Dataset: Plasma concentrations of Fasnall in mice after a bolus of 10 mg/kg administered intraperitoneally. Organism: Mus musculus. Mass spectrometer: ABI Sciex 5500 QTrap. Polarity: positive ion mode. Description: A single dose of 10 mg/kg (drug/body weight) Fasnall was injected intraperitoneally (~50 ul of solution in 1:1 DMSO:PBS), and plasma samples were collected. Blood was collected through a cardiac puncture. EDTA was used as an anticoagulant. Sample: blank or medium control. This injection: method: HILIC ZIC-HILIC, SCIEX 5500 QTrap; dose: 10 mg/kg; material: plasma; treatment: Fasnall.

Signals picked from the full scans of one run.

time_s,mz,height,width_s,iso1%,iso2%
423,122.027,5.4e4,101,-,-
577,60.080,4.5e3,108,-,-
